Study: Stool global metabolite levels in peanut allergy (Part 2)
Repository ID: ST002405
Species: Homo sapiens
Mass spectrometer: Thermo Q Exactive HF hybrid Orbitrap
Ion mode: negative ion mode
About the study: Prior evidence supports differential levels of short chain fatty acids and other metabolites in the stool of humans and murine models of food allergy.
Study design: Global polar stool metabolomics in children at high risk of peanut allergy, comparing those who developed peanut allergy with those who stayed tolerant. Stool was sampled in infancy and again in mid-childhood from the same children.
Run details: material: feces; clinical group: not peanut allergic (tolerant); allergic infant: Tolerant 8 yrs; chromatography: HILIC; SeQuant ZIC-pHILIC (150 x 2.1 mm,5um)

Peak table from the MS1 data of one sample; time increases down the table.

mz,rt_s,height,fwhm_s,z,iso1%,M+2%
80.0106,739,6.5e4,87,-,-,-
89.0081,739,5.3e4,39,-,-,-
93.0003,739,5.2e4,35,-,-,-
111.0190,741,1.6e5,32,-,-,-
292.1147,741,1.3e5,9,-,-,-
322.1254,741,1.2e5,12,-,-,-
293.0989,741,8.0e4,12,-,-,-
342.1122,741,5.9e4,40,-,-,-
76.9688,741,5.8e4,15,-,-,-
291.1198,741,5.8e4,19,-,-,-
173.5439,741,5.3e4,9,-,-,-
98.0237,741,5.1e4,23,-,-,-
197.4989,741,5.0e4,10,-,-,-
107.8898,741,5.0e4,7,-,-,-
104.0344,742,1.6e5,7,-,-,-
157.0612,742,8.6e4,10,-,-,-
125.0348,742,8.5e4,19,-,-,-
303.0530,742,8.1e4,13,-,-,-
295.0667,742,7.8e4,12,-,-,-
230.0455,742,6.8e4,17,-,-,-
242.1507,742,6.6e4,54,-,-,-
92.0207,742,6.2e4,15,-,-,-
116.7420,742,5.7e4,10,-,-,-
103.9980,742,5.4e4,25,-,-,-
314.0969,742,5.2e4,9,-,-,-
114.0552,743,1.9e5,31,-,-,-
116.7183,743,1.6e5,7,-,-,-
117.3193,743,1.5e5,10,-,-,-
87.0076,743,1.4e5,29,-,-,-
96.9687,743,1.2e5,37,-,-,-
516.2042,743,1.1e5,16,-,-,-
85.0284,743,8.5e4,20,-,-,-
146.6068,743,7.7e4,8,-,-,-
147.4530,743,7.6e4,8,-,-,-
131.0707,743,7.0e4,24,-,-,-
112.0393,743,7.0e4,23,-,-,-
179.0557,743,6.3e4,22,-,-,-
134.9602,743,5.7e4,14,-,-,-
131.1094,743,5.5e4,14,-,-,-
117.2956,743,4.4e4,6,-,-,-
246.1457,745,2.7e5,14,1,9,-
139.0006,745,1.3e5,10,-,-,-
303.1306,745,7.9e4,16,-,-,-
489.1458,745,7.7e4,17,-,-,-
113.0235,745,6.5e4,18,-,-,-
117.0051,745,6.0e4,15,-,-,-
117.0015,745,5.5e4,12,-,-,-
165.0186,745,5.2e4,10,-,-,-
341.0985,745,5.0e4,12,-,-,-
117.0339,745,4.9e4,11,-,-,-
291.0295,745,4.8e4,8,-,-,-
151.0392,745,4.7e4,13,-,-,-
302.1357,745,4.6e4,11,-,-,-
101.0234,746,1.6e5,33,-,-,-
103.0391,746,1.4e5,15,-,-,-
191.0193,746,6.6e4,14,-,-,-
232.0457,746,5.8e4,13,-,-,-
135.0444,746,5.7e4,32,-,-,-
221.9717,748,2.1e5,15,-,-,-
301.0673,748,1.4e5,14,1,8,-
115.0756,748,1.3e5,12,-,-,-
305.1355,748,1.0e5,12,-,-,-
123.0272,748,5.7e4,13,-,-,-
190.0172,748,5.1e4,14,-,-,-
169.0111,748,4.9e4,18,-,-,-
74.0236,749,1.9e5,29,-,-,-
164.0711,749,8.9e4,184,-,-,-
242.0339,749,5.3e4,14,-,-,-
244.1411,750,1.0e5,18,-,-,-
148.0431,750,6.6e4,10,-,-,-
304.1149,750,5.2e4,29,-,-,-
128.0346,750,4.7e4,20,-,-,-
96.9765,750,4.6e4,5,-,-,-
223.0278,750,4.5e4,8,-,-,-
103.9979,750,4.5e4,12,-,-,-
274.1045,751,1.5e5,17,1,11,-
230.0124,751,1.0e5,14,-,-,-
157.0136,751,9.7e4,14,-,-,-
102.0551,751,6.3e4,21,-,-,-
164.0559,751,6.0e4,10,-,-,-
82.5025,751,5.8e4,16,-,-,-
195.0295,751,4.7e4,11,-,-,-
186.0404,751,4.7e4,10,-,-,-
89.0386,753,5.0e4,33,-,-,-
121.0286,754,1.5e5,16,-,-,-
281.2486,754,9.9e4,13,-,-,-
91.0390,754,9.8e4,10,-,-,-
166.0537,754,8.8e4,44,-,-,-
202.0828,754,8.1e4,17,-,-,-
112.0396,754,5.6e4,7,-,-,-
93.0003,754,4.5e4,10,-,-,-
189.0399,755,6.7e4,14,-,-,-
266.0881,755,6.6e4,12,-,-,-
160.0245,755,5.7e4,17,-,-,-
305.0877,755,5.5e4,19,-,-,-
90.0268,755,5.0e4,22,-,-,-
203.0669,757,3.0e5,25,1,7,-
173.0086,757,6.3e4,15,-,-,-
313.1404,757,6.0e4,19,-,-,-
294.0829,757,5.6e4,13,-,-,-
166.9568,757,5.2e4,13,-,-,-
148.0432,757,4.5e4,14,-,-,-
103.9981,757,4.4e4,52,-,-,-
134.9605,759,4.7e4,18,-,-,-
133.0135,761,1.4e5,13,-,-,-
240.0512,761,5.7e4,18,-,-,-
121.0287,763,1.5e5,13,-,-,-
118.0501,763,7.6e4,24,-,-,-
125.0350,763,4.9e4,18,-,-,-
275.1250,764,9.5e4,13,-,-,-
259.0458,764,8.3e4,28,-,-,-
128.0344,764,6.0e4,12,-,-,-
122.9668,764,4.6e4,10,-,-,-
260.0888,765,5.9e4,21,-,-,-
102.9850,765,5.3e4,10,-,-,-
230.0304,765,5.0e4,19,-,-,-
301.1627,765,4.6e4,14,-,-,-
101.0598,766,1.3e5,82,-,-,-
161.0450,766,7.0e4,17,-,-,-
102.0551,766,4.5e4,11,-,-,-
95.9793,768,6.6e4,10,-,-,-
128.0347,769,5.7e4,11,-,-,-
273.1569,770,7.9e4,13,1,18,-
178.0716,770,6.3e4,15,-,-,-
161.0087,770,6.3e4,14,-,-,-
179.0015,772,1.3e5,16,-,-,-
207.0201,772,4.7e4,36,2,16,-
171.1386,772,4.6e4,16,-,-,-
118.0502,774,7.4e4,11,-,-,-
247.0305,774,7.1e4,16,-,-,-
92.0206,774,5.2e4,60,-,-,-
194.5599,774,5.1e4,19,2,25,-
74.9926,777,9.3e4,39,-,-,-
227.0193,777,6.2e4,15,-,-,-
194.9963,780,1.7e5,11,-,-,-
91.0389,780,1.2e5,26,-,-,-
115.0756,780,1.0e5,30,-,-,-
260.1359,780,5.0e4,14,-,-,-
111.0191,782,1.4e5,230,-,-,-
114.0552,784,1.6e5,94,-,-,-
187.0244,784,5.5e4,13,-,-,-
166.9568,784,4.8e4,26,-,-,-
202.1192,785,2.6e5,13,-,-,-
133.0406,785,1.8e5,5,-,-,-
95.9792,785,8.1e4,70,-,-,-
349.1613,785,8.0e4,17,1,11,-
118.0501,785,5.7e4,10,-,-,-
131.0343,787,1.0e5,16,-,-,-
113.0236,787,4.8e4,44,-,-,-
232.1299,788,1.5e5,14,-,-,-
307.1508,788,1.3e5,14,-,-,-
291.0874,788,7.2e4,19,1,20,-
161.0450,788,5.4e4,41,-,-,-
259.1409,788,5.1e4,14,-,-,-
134.9604,788,5.0e4,27,-,-,-
148.0432,789,4.6e4,26,-,-,-
200.9858,790,9.7e4,15,-,-,-
235.0456,792,1.0e5,18,1,10,-
639.1084,792,6.3e4,14,-,-,-
171.1384,792,6.2e4,23,-,-,-
230.1254,793,1.1e5,15,1,9,-
131.0343,795,5.9e4,5,-,-,-
145.0135,797,1.2e5,11,1,4,-
98.0237,797,5.0e4,27,-,-,-
165.0188,798,2.3e5,13,1,6,-
302.1470,798,6.4e4,13,1,13,-
266.0880,798,5.4e4,12,-,-,-
122.9668,799,6.7e4,28,-,-,-
101.0234,802,8.4e4,30,-,-,-
239.0560,803,1.0e5,14,1,11,-
122.0240,803,6.4e4,19,-,-,-
125.0350,803,4.4e4,22,-,-,-
102.0551,804,4.7e4,40,-,-,-
182.0124,806,1.1e5,14,-,-,-
239.0130,807,9.5e4,14,1,11,-
105.9351,808,4.4e4,23,-,-,-
179.0556,809,2.1e5,13,1,5,-
274.1409,809,1.8e5,12,-,-,-
287.0521,809,7.7e4,14,-,-,-
217.1189,809,6.8e4,12,1,4,-
92.0206,809,5.0e4,32,-,-,-
217.0349,811,8.0e4,16,1,11,-
191.0193,812,1.4e5,13,1,6,-
115.0756,813,1.2e5,34,-,-,-
90.0267,813,5.2e4,50,-,-,-
131.0343,817,5.7e4,26,-,-,-
147.0294,818,1.9e5,5,-,-,-
227.0227,818,1.6e5,13,-,-,-
174.0878,818,6.3e4,7,-,-,-
122.0240,818,5.2e4,13,-,-,-
92.0206,820,5.3e4,29,-,-,-
132.0295,820,5.0e4,8,-,-,-
230.0303,821,1.0e5,12,1,9,7
122.9668,824,6.4e4,16,-,-,-
225.0514,825,2.8e5,12,1,6,-
118.0502,825,5.0e4,25,-,-,-
317.1463,828,7.3e4,19,1,14,-
225.0401,829,2.1e5,13,1,8,-
212.9502,832,6.8e4,12,-,-,-
197.0174,832,6.1e4,13,-,-,-
111.9991,833,1.4e5,12,-,-,-
165.0552,834,6.8e4,113,1,12,-
105.9990,836,1.9e5,14,-,-,-
212.9518,837,6.3e4,14,-,-,-
213.0642,838,6.8e4,13,-,-,-
199.9690,838,5.5e4,16,-,-,-
171.1386,838,5.4e4,66,-,-,-
234.9889,838,4.5e4,14,-,-,-
136.9906,841,1.5e5,14,-,-,-
101.0234,843,6.9e4,53,-,-,-
146.9653,847,5.2e4,13,-,-,-
174.0878,850,3.1e5,7,-,-,-
131.0342,850,2.4e5,6,-,-,-
132.0295,850,1.5e5,6,-,-,-
151.0255,850,1.3e5,7,-,-,-
118.0502,850,1.2e5,6,-,-,-
161.0448,850,7.9e4,6,-,-,-
123.9013,850,7.4e4,6,-,-,-
105.9351,850,6.5e4,10,-,-,-
102.0551,850,4.9e4,20,-,-,-
177.0402,850,4.6e4,6,-,-,-
165.0189,850,4.5e4,6,-,-,-
203.0557,852,2.9e5,12,1,4,-
149.0085,852,6.8e4,15,-,-,-
92.0206,852,4.9e4,15,-,-,-
228.9315,853,4.8e4,56,-,-,-
276.0724,853,4.6e4,13,-,-,-
121.0287,856,1.5e5,135,-,-,-
101.0598,856,1.4e5,214,1,5,-
126.9775,856,1.2e5,14,-,-,-
254.9636,856,6.1e4,17,-,-,-
188.9388,857,1.1e5,56,-,-,-
122.9668,857,1.1e5,52,-,-,-
203.1032,858,5.9e4,17,1,4,-
114.0551,863,1.1e5,98,-,-,-
119.9967,865,1.5e5,13,-,-,-
168.9807,865,4.9e4,13,-,-,-
210.9914,866,5.2e4,14,-,-,-
101.0234,869,6.9e4,9,-,-,-
140.9650,869,4.7e4,74,1,15,-
146.9653,870,7.3e4,36,-,-,-
253.0022,870,6.4e4,13,-,-,-
162.9596,871,5.5e4,57,-,-,-
92.0206,872,5.7e4,36,1,10,-
172.9575,874,1.4e5,44,-,-,-
171.1385,874,4.5e4,56,-,-,-
74.9927,876,1.4e5,104,1,6,-
275.0885,876,8.2e4,13,1,12,-
156.9426,876,7.4e4,71,-,-,-
189.0399,880,8.3e4,15,1,7,-
134.9605,880,4.8e4,20,-,-,-
203.0557,884,8.8e4,14,-,-,-
89.0020,884,5.1e4,18,-,-,-
122.9668,885,8.0e4,15,-,-,-
235.9533,885,6.0e4,40,-,-,-
96.9763,885,5.6e4,15,-,-,-
274.1408,885,5.1e4,15,-,-,-
150.9619,885,4.6e4,13,-,-,-
210.9718,886,8.2e4,14,-,-,-
110.9691,888,4.5e4,11,-,-,-
215.0176,889,6.7e4,23,2,16,-
88.9716,889,5.2e4,14,-,-,-
288.9496,889,4.8e4,17,-,-,-
205.0349,891,5.5e4,14,-,-,-
89.0025,891,4.8e4,14,-,-,-
239.0556,895,7.0e4,17,1,15,-
215.0181,895,5.0e4,8,-,-,-
259.0128,895,4.9e4,9,-,-,-
336.8583,895,4.6e4,9,-,-,-
216.9090,897,2.7e5,10,-,-,-
158.9340,897,1.5e5,19,-,-,-
174.9369,897,8.4e4,8,-,-,-
196.9227,897,7.4e4,6,-,-,-
238.8910,897,5.7e4,14,-,-,-
89.0383,897,4.7e4,13,-,-,-
222.9913,897,4.6e4,9,-,-,-
270.9251,898,5.0e4,8,-,-,-
96.9420,899,9.4e4,6,-,-,-
96.9758,900,5.4e4,5,-,-,-
173.0086,902,3.2e5,12,1,3,-
224.9060,902,5.3e4,26,-,-,-
335.1572,903,5.0e4,19,-,-,-
92.0206,903,4.9e4,19,-,-,-
235.9532,904,6.0e4,5,-,-,-
115.0756,907,1.2e5,82,1,2,11
101.0234,908,6.1e4,38,-,-,-
93.0003,908,4.8e4,74,-,-,-
89.0084,908,4.4e4,6,-,-,-
235.9532,910,6.1e4,250,-,-,-
121.0287,911,1.2e5,7,1,7,-
96.9763,911,4.6e4,9,-,-,-
128.9750,915,1.4e5,16,-,-,-
91.0389,915,1.2e5,163,-,-,-
171.1385,915,5.0e4,31,-,-,-
115.0392,915,4.5e4,21,-,-,-
131.0343,915,4.4e4,18,-,-,-
205.0348,916,4.8e4,13,-,-,-
89.0079,916,4.6e4,13,-,-,-
74.9926,917,1.3e5,31,-,-,-
131.0342,920,4.6e4,30,-,-,-
87.0077,921,6.3e4,80,-,-,-
90.0267,922,6.3e4,11,-,-,-
175.0671,922,5.3e4,7,-,-,-
122.9667,931,1.5e5,47,-,-,-
89.0387,931,4.6e4,7,-,-,-
89.0080,947,4.6e4,6,-,-,-
91.0389,948,1.1e5,13,-,-,-
146.0452,949,1.5e5,6,-,-,-
96.9763,951,4.5e4,9,-,-,-
89.0079,957,4.6e4,9,-,-,-
222.9913,958,1.4e5,14,1,5,3
91.0381,958,8.4e4,6,-,-,-
89.0387,963,4.7e4,13,-,-,-
96.9686,967,1.8e5,628,-,-,-
134.9604,967,5.6e4,75,-,-,-
140.9649,969,8.4e4,74,-,-,-
89.0082,969,4.6e4,26,-,-,-
92.0206,974,5.7e4,69,1,5,12
91.0388,975,1.1e5,15,-,-,-
101.0234,975,6.6e4,33,-,-,-
89.0384,979,4.6e4,6,-,-,-
197.0087,980,1.7e5,17,1,8,-
263.0971,980,7.3e4,48,-,-,-
91.0389,983,1.1e5,5,-,-,-
92.0205,983,5.9e4,50,-,-,-
101.0234,986,5.5e4,38,-,-,-
140.9650,988,7.7e4,6,-,-,-
281.1076,993,1.6e5,45,-,-,-
228.9315,994,1.4e5,131,-,-,-
91.0389,994,1.1e5,10,-,-,-
140.9649,994,8.3e4,14,1,11,-
105.9350,994,5.0e4,72,-,-,-
89.0385,994,4.8e4,9,-,-,-
95.9791,996,9.6e4,729,-,-,-
89.0079,998,4.7e4,25,-,-,-
166.0537,1001,9.1e4,361,-,-,-
203.1397,1002,1.7e5,21,1,7,-
121.0286,1011,1.7e5,99,-,-,-
246.9296,1014,5.6e4,128,-,-,-
96.9763,1014,4.9e4,14,-,-,-
91.0389,1016,1.0e5,25,-,-,-
89.0084,1021,4.8e4,6,-,-,-
101.0234,1023,4.9e4,7,-,-,-
89.0080,1025,4.6e4,5,-,-,-
166.9568,1028,2.1e5,243,-,-,-
122.9667,1028,1.8e5,111,-,-,-
116.9277,1028,6.1e4,34,-,-,-
89.0387,1028,4.5e4,8,-,-,-
188.9388,1033,2.6e5,229,-,-,-
131.0819,1033,8.8e4,5,-,-,-
180.9575,1033,7.0e4,106,-,-,-
111.0191,1035,1.0e5,130,-,-,-
89.0383,1038,4.5e4,11,-,-,-
96.9763,1040,4.7e4,29,-,-,-
101.0233,1040,4.5e4,21,-,-,-
89.0387,1046,5.3e4,9,-,-,-
134.9604,1048,6.5e4,130,-,-,-
114.0551,1048,6.0e4,15,-,-,-
101.0234,1048,4.8e4,22,-,-,-
117.0184,1049,7.4e4,49,-,-,-
129.0550,1049,4.7e4,17,-,-,-
216.0598,1051,4.4e4,27,-,-,-
171.0745,1053,8.0e4,20,1,3,-
215.0645,1053,7.1e4,27,-,-,-
285.1542,1054,5.4e4,22,1,17,-
89.0079,1054,5.1e4,15,-,-,-
183.1246,1055,1.8e5,21,1,6,-
114.0551,1055,7.4e4,42,-,-,-
246.1205,1056,1.5e5,21,1,10,-
89.0383,1056,5.2e4,14,-,-,-
101.0598,1058,1.2e5,441,-,-,-
117.0184,1058,6.0e4,9,-,-,-
91.0389,1059,1.3e5,86,-,-,-
189.1240,1059,4.9e4,19,-,-,-
117.0184,1063,6.0e4,40,-,-,-
89.0084,1063,4.7e4,14,-,-,-
89.0388,1063,4.4e4,6,-,-,-
94.9918,1064,5.1e4,33,-,-,-
105.9350,1066,4.5e4,36,-,-,-
96.9763,1068,4.6e4,11,-,-,-
143.1071,1070,1.6e5,231,1,7,-
89.0384,1072,5.1e4,12,-,-,-
116.9277,1073,7.0e4,51,-,-,-
74.9927,1074,1.9e5,161,-,-,-
89.0080,1074,5.2e4,14,-,-,-
101.0234,1079,4.7e4,21,-,-,-
80.0106,1081,5.8e4,18,-,-,-
122.9667,1082,1.8e5,21,-,-,-
89.0386,1082,4.8e4,13,-,-,-
317.1465,1083,8.6e4,41,-,-,-
89.0384,1090,4.9e4,5,-,-,-
96.9590,1092,5.3e4,53,-,-,-
115.0755,1094,1.3e5,297,-,-,-
94.9918,1097,4.7e4,28,-,-,-
89.0383,1099,4.7e4,9,-,-,-
89.0387,1105,5.2e4,29,-,-,-
140.9649,1109,9.7e4,141,-,-,-
93.0003,1109,6.7e4,199,-,-,-
89.0080,1109,5.0e4,9,-,-,-
116.9277,1110,6.7e4,25,-,-,-
